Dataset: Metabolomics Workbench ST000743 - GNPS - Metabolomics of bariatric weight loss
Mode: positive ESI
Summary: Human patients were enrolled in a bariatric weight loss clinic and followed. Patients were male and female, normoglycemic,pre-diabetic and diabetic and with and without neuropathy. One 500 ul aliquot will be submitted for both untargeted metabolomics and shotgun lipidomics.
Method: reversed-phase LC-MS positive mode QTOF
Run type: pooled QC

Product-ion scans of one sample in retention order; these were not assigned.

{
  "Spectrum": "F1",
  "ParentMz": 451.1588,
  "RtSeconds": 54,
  "productMz": [451.1625,395.1037,331.1294,434.1757,433.1549,377.0911,387.1932,175.0147,119.0835,120.0872,321.0209,337.1174,339.0442,433.3498,147.0208,275.0673,165.0278,397.3270,415.3255,313.1198,434.2063,227.0376,181.0255,398.3235,231.0739,135.0833,275.0575,391.1604],
  "relInt": [100,16,13,8,7,6,6,3,2,2,2,1,1,1,1,1,1,1,1,1,1,1,1,1,1,1,1,1]
}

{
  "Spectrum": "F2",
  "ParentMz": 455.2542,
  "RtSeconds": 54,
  "productMz": [455.2521,59.0628,438.2315,119.0860,453.7126,453.7401,438.3377],
  "relInt": [100,35,4,2,2,2,2]
}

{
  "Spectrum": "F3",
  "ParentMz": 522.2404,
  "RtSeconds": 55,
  "productMz": [449.1472,505.2201,393.0850,522.2455,385.1628,337.0220,105.0700,265.1070,260.9913,119.0510],
  "relInt": [100,38,36,36,8,7,4,4,3,3]
}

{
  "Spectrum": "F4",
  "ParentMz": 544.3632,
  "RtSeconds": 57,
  "productMz": [544.3619,88.1136,184.0754,457.2853,230.2474,542.6276,503.3034,129.1031,527.4036,102.1273,526.3305,527.3806,261.1158,438.1887,527.1817,186.0781,487.0941],
  "relInt": [100,16,1,1,1,1,1,1,1,1,1,1,1,1,1,1,1]
}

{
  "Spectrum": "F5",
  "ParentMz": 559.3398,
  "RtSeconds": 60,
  "productMz": [559.3403,503.1591,59.0620,102.1281,541.3762,499.2638,523.3375,489.1154,429.3289,103.1323,103.0897,541.3988,542.4016,557.6441,542.2682,499.2819,409.1703,501.2939,523.3808,503.1871],
  "relInt": [100,9,8,7,4,4,3,3,2,2,2,2,1,1,1,1,1,1,1,1]
}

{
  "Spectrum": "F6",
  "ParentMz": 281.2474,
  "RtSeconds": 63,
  "productMz": [151.0280,150.0262,149.0230,281.2476,207.0935,206.0889,245.2279,133.0672,263.2336,122.0311,107.0887,123.0339,135.0822,83.0858,121.0294,57.0708,205.0838,95.0857,129.0548,81.0714],
  "relInt": [100,79,50,18,15,6,6,4,4,3,3,3,3,3,3,2,2,2,2,2]
}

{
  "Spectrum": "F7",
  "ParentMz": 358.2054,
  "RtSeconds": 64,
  "productMz": [341.0964,256.9657,358.2040,309.2360,323.2580,253.1413,341.2781,313.1435,59.0623,173.1322,195.1442,309.2024,341.1829,341.2282,281.2431,225.1509,193.1207,323.2133,133.0974,256.9969,151.1523,281.2111,205.0910,295.2624,277.1791,121.1008,119.0886,88.1133],
  "relInt": [100,64,31,25,16,13,12,12,10,9,9,7,7,7,7,6,5,4,4,4,4,4,4,4,4,3,3,3]
}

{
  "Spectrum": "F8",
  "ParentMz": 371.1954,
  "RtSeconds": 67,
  "productMz": [371.1979,59.0619,185.1328,129.0548,354.3687,275.2837,353.2993,268.2618,175.0191,145.1078,203.1410,221.1528,119.0848,354.3368,241.1785,289.1381],
  "relInt": [100,74,7,6,5,4,4,4,3,3,3,3,3,2,2,1]
}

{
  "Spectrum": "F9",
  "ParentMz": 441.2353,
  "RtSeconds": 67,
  "productMz": [441.2321,387.3281,424.3345,377.3465,59.0638,119.0866,405.3474,423.3413,405.3269,274.1472,284.1740,133.0659,133.0862,323.2532,381.1183,321.2390,369.3084,424.2509,89.0627,380.9685,120.0903,230.2155,228.2346,307.2610,83.0869,273.1463,229.2187,370.3253],
  "relInt": [100,31,27,26,25,23,21,20,13,12,10,9,7,6,6,5,5,4,4,4,4,4,4,4,3,3,3,3]
}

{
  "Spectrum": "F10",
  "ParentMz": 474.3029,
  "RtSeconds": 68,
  "productMz": [457.2797,59.0627,439.2477,257.1723,119.0855,261.1156,263.1288,171.1001,323.2557,343.2519],
  "relInt": [100,15,9,8,6,4,4,4,3,2]
}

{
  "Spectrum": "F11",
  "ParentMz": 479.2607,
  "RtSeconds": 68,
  "productMz": [479.2615,419.1881,443.3450,461.3865,200.2379,462.3420,419.2104,293.1999,461.3380,425.3418,443.3696,425.3249,420.1819,401.3492,375.2646,165.0897,88.1166,149.1309],
  "relInt": [100,10,3,2,2,2,1,1,1,1,1,1,1,1,1,1,1,1]
}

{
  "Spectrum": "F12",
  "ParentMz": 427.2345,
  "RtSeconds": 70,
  "productMz": [427.2346,59.0619,119.0846,367.1378,391.3395,409.3066,409.3410,374.3176,133.0673,344.9742,207.1138,88.1133,303.2265,293.1416,111.0821,131.0755,105.0328,374.2985,367.2054,331.2329],
  "relInt": [100,16,8,5,3,3,3,2,2,2,2,2,1,1,1,1,1,1,1,1]
}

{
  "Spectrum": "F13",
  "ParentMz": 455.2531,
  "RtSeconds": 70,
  "productMz": [455.2509,59.0622,395.3460,384.3220,119.0841,419.3513,401.3348,437.3562,446.8305,307.2496,453.7376,446.8490,419.3819,414.2745,377.3452,391.3650,437.3923],
  "relInt": [100,33,3,3,2,2,2,2,1,1,1,1,1,1,1,1,1]
}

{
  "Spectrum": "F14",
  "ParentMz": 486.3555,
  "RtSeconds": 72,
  "productMz": [486.3576,433.3690,88.1133,415.3555,469.3863,451.3739,405.3682,391.3545,395.3669,399.2534,469.3389,279.2293,405.3873,469.2899,469.2648,428.3170,123.1126,59.0603,119.0849,303.2730,468.3792,423.3846,414.3433,327.2602,60.0656,71.0633,353.2320,317.2817],
  "relInt": [100,30,29,22,19,16,8,6,4,4,3,2,2,2,2,2,2,2,1,1,1,1,1,1,1,1,1,1]
}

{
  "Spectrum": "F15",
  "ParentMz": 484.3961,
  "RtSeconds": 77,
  "productMz": [467.3727,449.3637,431.3549,403.3595,484.3941,421.3683,413.3404,407.3505,279.2336,263.2332,389.3431,395.3286,281.2451,329.2470,321.2324,466.3028,315.2719,185.0790,441.2651,88.1139,175.1456,277.2674,333.2715,293.2480,273.2597,133.0979,385.3437,184.0718],
  "relInt": [100,77,73,63,51,43,29,12,12,12,8,8,6,5,5,5,5,5,5,5,4,4,4,4,4,4,4,3]
}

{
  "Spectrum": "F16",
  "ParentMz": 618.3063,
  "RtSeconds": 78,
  "productMz": [618.3089,558.2873,502.2595,319.1952,499.2205,104.1073,455.1955,600.4218,514.3535,443.1871,559.1752,282.0443,542.3168,439.1958,457.2038,616.3176],
  "relInt": [100,16,6,4,3,3,3,2,2,1,1,1,1,1,1,1]
}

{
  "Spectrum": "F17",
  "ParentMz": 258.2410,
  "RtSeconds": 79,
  "productMz": [258.2421,230.2469,240.2335,241.1389,212.2380,241.1806,198.0447,72.0444,157.0194,174.1377,241.2182,223.0969,187.1420,71.0882,98.9724,131.0754,205.1137,199.0306,174.1226,62.0607,137.9094,241.2730],
  "relInt": [100,69,27,5,4,4,4,4,3,3,3,3,3,3,2,2,2,2,2,2,2,2]
}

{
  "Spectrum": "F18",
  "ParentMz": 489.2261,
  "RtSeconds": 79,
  "productMz": [489.2258,472.2990,59.0614,416.2271,416.2021,119.0856,120.0871,282.1430,471.2855,418.3786,258.1867,471.2997,281.1477,119.0529,303.2362,133.0655,472.3514,415.2012,135.0766,129.0539,392.3385,470.8017],
  "relInt": [100,60,26,6,4,3,3,3,2,2,2,2,2,2,2,2,2,2,2,1,1,1]
}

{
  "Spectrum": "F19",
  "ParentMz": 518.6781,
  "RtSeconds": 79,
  "productMz": [459.2410,501.3914,313.2691,184.0717,455.1835,88.1146,500.3736,500.2880,104.1071,159.0661,313.2994,509.8339,483.3634,381.3084,351.2519,501.3303,500.3909,474.2041,501.4244,464.3590,460.3438,415.2258,146.9778,103.0912,59.0629,119.0822,415.2043],
  "relInt": [100,42,41,37,31,28,27,25,20,17,11,11,11,9,9,7,7,7,7,7,7,6,6,5,4,3,3]
}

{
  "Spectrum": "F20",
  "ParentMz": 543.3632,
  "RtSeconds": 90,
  "productMz": [484.2475,59.0621,483.2402,518.3174,483.2635,490.3895,456.2866,104.1074,507.4318,146.9838,338.2750,483.1371,526.3881,525.3931,525.4330,509.2634,462.4102,508.4089,459.2490,440.2153,395.3426],
  "relInt": [100,15,10,10,8,7,7,6,6,6,5,5,4,4,4,4,4,3,3,3,3]
}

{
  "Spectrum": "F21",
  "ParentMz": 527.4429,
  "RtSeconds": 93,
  "productMz": [527.4413,59.0628,518.3184,510.3179,510.3836,492.3740,486.2926,525.7839,509.2933,491.3119,474.3727,456.3486,386.2737,468.2704,467.2905,184.0727,382.1951,494.3292,484.2483,459.2447,184.0674,386.2384,301.1379],
  "relInt": [100,20,3,3,2,2,2,1,1,1,1,1,1,1,1,1,1,1,1,1,1,1,1]
}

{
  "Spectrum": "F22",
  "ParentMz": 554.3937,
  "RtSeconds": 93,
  "productMz": [496.3402,554.3943,184.0730,478.3295,104.1073],
  "relInt": [100,15,14,8,2]
}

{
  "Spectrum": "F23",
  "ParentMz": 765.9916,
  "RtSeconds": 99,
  "productMz": [518.3223,765.9907,459.2505,519.3270],
  "relInt": [100,28,21,3]
}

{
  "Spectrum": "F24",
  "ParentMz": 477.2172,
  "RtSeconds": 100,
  "productMz": [435.1683,477.2199,229.0022,183.0407,379.1087,165.0304,117.0096,147.0211,417.1549,434.2338],
  "relInt": [100,69,42,17,12,11,4,4,3,3]
}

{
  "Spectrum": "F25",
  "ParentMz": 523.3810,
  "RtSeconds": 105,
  "productMz": [184.0727,505.3502,185.0755,104.1070,340.2913,105.1105,124.9992,521.7021,86.0973,446.2800,258.1117],
  "relInt": [100,57,29,19,6,5,5,4,3,3,2]
}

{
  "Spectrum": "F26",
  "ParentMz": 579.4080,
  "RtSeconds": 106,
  "productMz": [301.1407,579.4005,549.1584,355.2154,59.0624],
  "relInt": [100,65,6,3,2]
}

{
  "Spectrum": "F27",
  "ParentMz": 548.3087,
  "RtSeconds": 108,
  "productMz": [548.3115,489.2400,184.0717,162.9550,324.2808,531.1865,407.3117,327.2857,323.2845,530.3564,531.2742,495.4107,507.2838,104.1074],
  "relInt": [100,15,6,3,2,2,1,1,1,1,1,1,1,1]
}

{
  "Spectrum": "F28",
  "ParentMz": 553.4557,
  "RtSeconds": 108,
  "productMz": [553.4593,59.0622,497.0901,535.4432,536.4090,497.1149,88.1132,500.3800,495.2544,518.3951,518.4211,535.3853,517.3981,493.3145,495.3573,235.1464,493.3285,433.1281,509.2533,499.4368,482.3661,475.3568,536.3831,89.1155,535.5558,492.2616,536.3089,295.2283],
  "relInt": [100,14,5,5,4,4,4,3,3,3,3,2,2,2,2,2,2,2,2,2,2,2,1,1,1,1,1,1]
}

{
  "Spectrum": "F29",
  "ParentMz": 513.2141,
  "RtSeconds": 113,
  "productMz": [457.1527,513.2137,496.4082,478.3977,184.0728,495.3550,250.9813,393.1794,442.3809],
  "relInt": [100,45,5,4,3,3,2,2,2]
}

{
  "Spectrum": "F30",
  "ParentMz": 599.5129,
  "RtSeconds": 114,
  "productMz": [319.1948,59.0626,526.2881],
  "relInt": [100,8,3]
}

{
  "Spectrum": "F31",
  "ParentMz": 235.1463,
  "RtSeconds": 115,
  "productMz": [220.1247,179.1074,205.0997,219.1222,57.0737,202.0737,217.1083,158.0166],
  "relInt": [100,35,22,19,9,6,5,2]
}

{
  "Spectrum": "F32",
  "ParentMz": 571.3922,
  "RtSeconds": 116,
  "productMz": [372.2293,371.2257,571.3837,133.0854,554.4308,177.1103,89.0599,513.3653,134.0892,178.1160,512.2791,221.1355,59.0624,327.2029,328.2085,283.1791,512.3673,569.6700,90.0641,265.1668],
  "relInt": [100,90,43,29,25,17,13,11,7,7,6,6,5,4,4,4,3,3,3,3]
}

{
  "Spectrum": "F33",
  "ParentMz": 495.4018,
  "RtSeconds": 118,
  "productMz": [495.4055,477.3969,459.3912,441.3802,435.1739,317.2473,335.2621,441.3612,431.3867,477.2240,442.3278,417.3518,393.3579,315.2362,423.3722,121.1010,199.1487,229.0014,423.3527,459.3527,149.1375,197.1638,439.9621,435.2587,293.2440,343.2874,340.2892,478.3942],
  "relInt": [100,68,36,20,14,12,11,10,9,6,5,4,4,3,3,3,3,3,3,3,3,3,3,3,2,2,2,2]
}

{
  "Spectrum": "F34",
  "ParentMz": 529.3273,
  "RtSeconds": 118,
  "productMz": [529.3284,473.1239,492.3402,499.7912,104.1080,330.2124,329.2077,327.2893,470.2818,445.2010,328.2003,488.3127,240.1005,512.4103,316.9583,162.9464,492.2682,328.1915,433.1952,59.0619,86.1018,134.0945,301.1367,133.0956,512.3900,510.3610,280.2310,89.0605],
  "relInt": [100,10,6,6,5,4,3,2,2,2,2,2,2,1,1,1,1,1,1,1,1,1,1,1,1,1,1,1]
}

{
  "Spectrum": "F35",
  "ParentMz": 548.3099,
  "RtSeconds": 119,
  "productMz": [548.3136,531.2758,489.2391,119.0855,104.1079,184.0731,263.1280,397.2003,530.3583,411.1781,133.0642,307.1185,235.1494],
  "relInt": [100,34,18,9,5,4,3,3,2,2,2,1,1]
}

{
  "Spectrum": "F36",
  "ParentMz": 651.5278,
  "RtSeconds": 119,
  "productMz": [651.5286,59.0624,595.2661,219.1804,163.1115,184.0696,595.2371,591.2885,510.3499,184.0861,593.4730,591.2676,561.3982],
  "relInt": [100,7,4,1,1,1,1,1,1,1,1,1,1]
}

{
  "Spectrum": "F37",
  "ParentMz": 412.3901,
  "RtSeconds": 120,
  "productMz": [412.3952,59.0620,133.0685,394.3412,395.3550,377.3058,376.2855,395.3115,377.2896,336.3081,377.3381,382.1949,359.2907,88.1139],
  "relInt": [100,55,14,13,10,10,10,7,6,6,5,3,3,2]
}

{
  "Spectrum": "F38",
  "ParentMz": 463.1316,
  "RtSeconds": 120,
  "productMz": [281.0519,223.0620,207.0324,297.0836,355.0679,371.1050,301.1389,445.3575,266.9964,167.0484,359.1862,342.0150,149.0470,446.1188,371.1232,445.1191,183.0974,446.2112,429.0865,59.0634,301.1239,190.9978,445.3277,355.0919,265.0055,265.0193],
  "relInt": [100,89,62,55,50,35,32,27,20,15,14,14,14,13,12,8,7,5,5,5,4,3,3,2,2,2]
}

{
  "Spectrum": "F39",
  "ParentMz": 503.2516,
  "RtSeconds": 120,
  "productMz": [503.2539,447.1971,313.1176,485.3996,227.0484,369.1879,467.3894,257.0542,435.1627,231.0742,459.1659,460.2389,171.1149,228.9936,355.2703],
  "relInt": [100,43,26,7,6,6,5,4,4,4,4,3,3,3,3]
}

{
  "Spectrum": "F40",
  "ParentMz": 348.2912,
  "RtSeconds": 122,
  "productMz": [348.2932,307.1969,330.9957,325.2022,313.2709,331.2701,235.1647,98.9834,331.1738,331.2997,330.2395,113.0562,313.1933,313.2883,307.1760,239.2449,111.0469],
  "relInt": [100,21,12,10,9,8,8,7,4,4,4,4,4,4,3,2,2]
}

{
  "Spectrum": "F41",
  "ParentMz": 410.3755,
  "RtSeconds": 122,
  "productMz": [59.0618,393.2989,165.0865,369.2028,392.3266,179.1028,393.3264,322.2406,132.1363,275.1945,233.1604,393.2511,392.3755,162.1380,177.0919,166.1005,369.2299,88.1186,152.0757,336.2570,291.2283,86.0946,180.1172,72.0971,71.0880,149.0235,135.0838,374.3067],
  "relInt": [100,64,52,46,38,31,31,28,23,17,16,15,15,13,12,10,10,10,10,9,9,7,7,7,7,6,6,5]
}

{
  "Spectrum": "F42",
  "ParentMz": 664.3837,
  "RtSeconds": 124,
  "productMz": [664.3854,647.3600,535.2327,517.2267,527.3010,295.1189,535.2565,407.2471,105.0700,591.2973,265.1086,259.1679,219.1741,399.1810],
  "relInt": [100,92,11,11,8,5,3,3,3,3,3,2,2,2]
}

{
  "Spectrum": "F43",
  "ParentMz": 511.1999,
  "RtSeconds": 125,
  "productMz": [511.2003,184.0724,493.3475,455.1387,185.0758,104.1062,328.2928,105.1095,124.9983,86.0967],
  "relInt": [100,59,36,34,16,13,4,3,3,2]
}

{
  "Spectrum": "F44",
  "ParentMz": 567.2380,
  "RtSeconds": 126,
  "productMz": [567.2405,59.0619,550.4412,507.3448,526.2490,549.4479,514.4301,532.4413,531.4499,509.3708,507.2655,549.4707,550.2751,509.2903,377.3367,411.3010,279.2248,486.4149,159.1204,532.4548,525.2447,509.1829],
  "relInt": [100,11,6,5,4,4,4,3,3,2,2,1,1,1,1,1,1,1,1,1,1,1]
}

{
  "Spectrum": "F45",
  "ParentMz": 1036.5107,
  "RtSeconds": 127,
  "productMz": [531.2768,548.3005,1036.5143,397.2010,119.0852,411.1771,547.2747,307.1181],
  "relInt": [100,56,55,6,3,3,3,2]
}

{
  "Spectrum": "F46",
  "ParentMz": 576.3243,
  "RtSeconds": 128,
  "productMz": [576.3251,88.1130,531.2726,119.0850,397.1995,263.1276,411.1842,133.0646,558.4638,307.1197,433.1512,574.4893],
  "relInt": [100,21,17,5,3,2,1,1,1,1,1,1]
}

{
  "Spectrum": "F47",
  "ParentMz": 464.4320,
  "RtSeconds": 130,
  "productMz": [171.1364,447.3443,429.3430,292.2989,446.2993,464.4301,310.3116,411.3230,88.1140,223.1722,446.3818,205.1593,383.3279,401.3326,401.3509,291.2066,341.2472,387.3161,303.2279,149.0919,421.2645,317.2415,167.1050,327.2773,163.1462,345.2196,263.1990,163.1514],
  "relInt": [100,81,40,39,29,28,27,23,23,19,15,13,12,10,10,8,7,7,6,5,5,4,4,4,3,3,3,3]
}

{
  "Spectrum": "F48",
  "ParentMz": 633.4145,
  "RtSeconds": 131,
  "productMz": [573.4159,573.3457,377.1989,616.1785,102.1273,377.1323,103.0859,531.2711,591.4272,615.4438,295.1989,551.4347,261.0416],
  "relInt": [100,13,8,6,5,5,4,3,3,3,3,2,2]
}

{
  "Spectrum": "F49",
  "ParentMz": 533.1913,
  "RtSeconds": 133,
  "productMz": [382.1837,533.1924,474.2684,119.0852,231.1757,120.0889,237.1628,161.0954,473.2693,308.1158,473.2937,413.1917,473.3560,133.0633,398.2095,146.9797,104.1064,175.1101,309.1232,121.0913,235.1444,135.0805,399.2270,264.1330,245.1082,319.1895,497.4454,319.2511],
  "relInt": [100,69,44,35,22,12,10,8,8,6,6,5,5,4,4,4,4,4,4,3,3,3,3,3,3,3,2,2]
}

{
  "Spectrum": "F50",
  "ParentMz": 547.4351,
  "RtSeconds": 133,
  "productMz": [488.2847,547.4302,342.3082,146.9816,487.2877,59.0621,529.4271,341.3045,545.6155,415.3172,397.3130,147.9865,433.3362,267.2169],
  "relInt": [100,48,29,22,18,10,10,9,4,3,3,3,2,2]
}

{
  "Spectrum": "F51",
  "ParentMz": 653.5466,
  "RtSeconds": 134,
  "productMz": [653.5459,552.4393,295.1936,59.0618,296.1974,593.4186,612.4675,551.4441,593.2953,551.4241,593.4822,397.2818,635.4336,617.4157,355.2208,635.4106,635.4791,635.3922,612.4406,356.2272,593.2585,570.4581,609.2434,600.5028,595.4396,571.2510],
  "relInt": [100,18,9,7,6,4,3,2,2,2,1,1,1,1,1,1,1,1,1,1,1,1,1,1,1,1]
}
